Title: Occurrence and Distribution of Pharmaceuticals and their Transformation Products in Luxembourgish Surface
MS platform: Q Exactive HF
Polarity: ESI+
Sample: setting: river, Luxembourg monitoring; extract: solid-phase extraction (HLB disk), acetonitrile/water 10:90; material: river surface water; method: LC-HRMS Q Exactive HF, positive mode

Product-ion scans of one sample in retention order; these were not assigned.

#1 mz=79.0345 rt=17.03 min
# mass,Relative intensity (%)
61.011,35
62.019,8
62.990,4
63.998,100

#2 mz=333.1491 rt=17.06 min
# mass,Relative intensity (%)
95.086,25
105.070,27
109.101,16
135.117,17
212.239,15
255.174,14
257.084,12
273.184,16
287.200,21
301.177,15
310.026,12
315.158,33
315.195,31
333.150,100

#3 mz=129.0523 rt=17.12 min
# mass,Relative intensity (%)
77.089,96
83.057,94
83.085,100
124.127,78

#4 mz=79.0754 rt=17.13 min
# mass,Relative intensity (%)
61.011,34
62.019,8
62.990,4
63.998,100

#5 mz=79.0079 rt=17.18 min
# mass,Relative intensity (%)
61.011,34
62.019,8
62.990,3
63.998,100

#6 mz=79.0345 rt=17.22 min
# mass,Relative intensity (%)
61.011,35
62.019,8
62.990,4
63.998,100

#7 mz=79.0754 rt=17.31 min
# mass,Relative intensity (%)
61.011,34
62.019,8
62.990,4
63.998,100

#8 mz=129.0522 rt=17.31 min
# mass,Relative intensity (%)
57.985,100

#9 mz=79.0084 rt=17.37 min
# mass,Relative intensity (%)
61.011,35
62.019,8
62.990,4
63.998,100

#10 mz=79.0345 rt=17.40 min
# mass,Relative intensity (%)
61.011,34
62.019,8
62.990,4
63.998,100

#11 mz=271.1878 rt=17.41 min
# mass,Relative intensity (%)
85.061,1
95.086,1
109.101,1
159.117,1
161.133,1
169.101,1
171.116,1
183.117,1
185.133,1
197.133,1
201.128,1
211.075,1
211.112,1
211.149,2
225.164,2
227.022,1
229.123,1
229.159,1
239.071,1
243.017,1
243.946,1
245.910,1
253.032,1
253.123,2
253.159,1
257.033,2
257.117,1
271.188,100

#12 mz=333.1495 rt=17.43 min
# mass,Relative intensity (%)
54.055,8
62.982,9
85.992,10
94.992,9
95.086,12
97.066,10
98.984,12
121.102,12
133.102,10
145.101,10
149.133,10
149.881,9
163.144,10
199.148,14
209.131,9
209.260,16
269.190,21
273.185,17
287.163,11
287.201,33
297.186,16
301.090,12
301.179,14
315.104,12
315.123,12
315.141,17
315.159,14
315.196,27
315.230,10
333.150,100

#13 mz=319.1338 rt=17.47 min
# mass,Relative intensity (%)
81.070,10
95.086,17
107.086,12
109.900,7
119.086,11
133.101,10
135.080,10
147.117,11
149.133,9
159.117,11
161.134,11
173.133,11
177.091,25
182.876,9
192.955,8
196.153,9
199.148,13
227.179,12
229.203,8
231.175,9
237.165,10
255.175,18
259.170,12
273.148,12
273.185,20
283.168,14
287.128,11
301.124,18
301.143,20
301.179,28
301.216,9
319.134,100

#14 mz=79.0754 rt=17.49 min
# mass,Relative intensity (%)
61.011,35
62.019,8
62.990,4
63.998,100

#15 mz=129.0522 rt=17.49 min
# mass,Relative intensity (%)
69.070,93
73.911,90
76.100,100
77.997,85
84.954,86
117.066,96
123.164,82

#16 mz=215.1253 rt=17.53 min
# mass,Relative intensity (%)
56.022,1
74.096,2
119.086,1
133.101,1
145.102,1
148.815,1
159.080,1
159.117,2
169.102,1
171.117,1
173.096,2
173.133,2
174.805,1
187.112,2
187.149,1
197.097,1
197.133,2
197.173,1
215.126,100

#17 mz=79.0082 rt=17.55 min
# mass,Relative intensity (%)
61.011,34
62.019,8
62.990,4
63.998,100

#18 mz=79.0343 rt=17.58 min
# mass,Relative intensity (%)
61.011,35
62.019,8
62.990,4
63.998,100

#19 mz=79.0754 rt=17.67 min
# mass,Relative intensity (%)
61.011,35
62.019,8
62.990,4
63.998,100

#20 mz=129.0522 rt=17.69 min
# mass,Relative intensity (%)
77.032,100

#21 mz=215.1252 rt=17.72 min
# mass,Relative intensity (%)
74.096,2
79.915,1
83.000,1
87.884,1
95.086,1
109.068,1
116.053,1
131.086,1
133.101,1
138.850,1
143.086,1
144.118,1
145.101,1
157.101,1
159.080,1
159.117,2
169.101,1
173.096,2
173.132,1
187.112,2
187.148,1
197.096,1
197.133,1
215.126,100

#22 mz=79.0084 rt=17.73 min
# mass,Relative intensity (%)
61.011,34
62.019,8
62.990,3
63.998,100

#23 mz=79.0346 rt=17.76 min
# mass,Relative intensity (%)
61.011,35
62.019,9
62.990,4
63.998,100

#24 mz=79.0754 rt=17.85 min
# mass,Relative intensity (%)
61.011,34
62.019,8
62.990,4
63.998,100

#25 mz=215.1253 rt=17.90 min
# mass,Relative intensity (%)
74.096,3
105.070,1
133.102,1
143.086,1
145.101,1
159.081,1
159.117,2
171.117,2
173.096,2
173.133,1
187.112,1
187.148,2
197.096,1
197.133,2
215.126,100

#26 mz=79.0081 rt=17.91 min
# mass,Relative intensity (%)
61.011,34
62.019,8
62.990,3
63.998,100

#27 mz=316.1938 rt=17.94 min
# mass,Relative intensity (%)
68.972,11
87.044,13
208.905,33
244.757,13
301.066,100
316.192,34

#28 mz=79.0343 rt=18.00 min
# mass,Relative intensity (%)
61.011,35
62.019,8
62.990,4
63.998,100

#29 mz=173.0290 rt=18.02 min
# mass,Relative intensity (%)
111.044,5
116.966,5
130.982,9
131.086,3
144.998,9
145.102,3
155.071,5
156.998,5
159.013,100
173.029,23

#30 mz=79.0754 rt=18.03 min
# mass,Relative intensity (%)
61.011,35
62.019,9
62.990,4
63.998,100

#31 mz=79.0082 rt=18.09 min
# mass,Relative intensity (%)
61.011,35
62.019,9
62.990,4
63.998,100

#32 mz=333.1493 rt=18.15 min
# mass,Relative intensity (%)
53.907,8
56.001,8
62.982,11
64.081,7
81.070,9
83.086,9
95.086,16
119.086,22
120.089,9
125.096,9
133.101,10
135.117,12
147.117,10
167.107,13
173.133,13
189.075,7
259.132,9
269.190,13
273.187,9
275.160,8
287.200,18
301.315,9
315.159,17
315.194,24
333.149,100

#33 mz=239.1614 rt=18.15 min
# mass,Relative intensity (%)
89.089,5
95.086,9
111.081,6
122.034,6
141.949,6
169.101,9
170.819,6
183.080,8
183.117,9
197.097,8
197.133,8
211.112,10
211.149,11
221.097,7
221.118,5
221.133,12
221.209,6
225.044,9
225.055,8
239.163,100

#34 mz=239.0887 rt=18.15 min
# mass,Relative intensity (%)
68.011,3
83.086,3
95.086,3
109.102,5
111.042,4
169.101,5
183.117,4
195.117,3
197.133,6
211.148,3
221.132,3
227.022,3
239.089,100

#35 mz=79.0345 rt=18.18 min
# mass,Relative intensity (%)
61.011,35
62.019,9
62.990,3
63.998,100

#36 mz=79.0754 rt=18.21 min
# mass,Relative intensity (%)
61.011,35
62.019,9
62.990,4
63.998,100

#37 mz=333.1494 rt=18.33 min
# mass,Relative intensity (%)
57.070,13
62.982,14
81.070,16
85.065,9
113.872,9
119.086,9
122.082,14
126.943,10
133.101,10
143.086,8
145.101,11
171.125,9
189.128,9
245.154,9
255.174,9
258.182,13
259.206,9
269.190,18
273.185,11
287.144,12
287.201,19
301.089,14
315.139,17
315.158,12
315.195,21
333.149,100

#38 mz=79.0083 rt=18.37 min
# mass,Relative intensity (%)
61.011,34
62.019,8
62.990,4
63.998,100

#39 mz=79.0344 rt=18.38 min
# mass,Relative intensity (%)
61.011,35
62.019,8
62.990,3
63.998,100

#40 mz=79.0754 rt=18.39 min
# mass,Relative intensity (%)
61.011,34
62.019,8
62.990,4
63.998,100
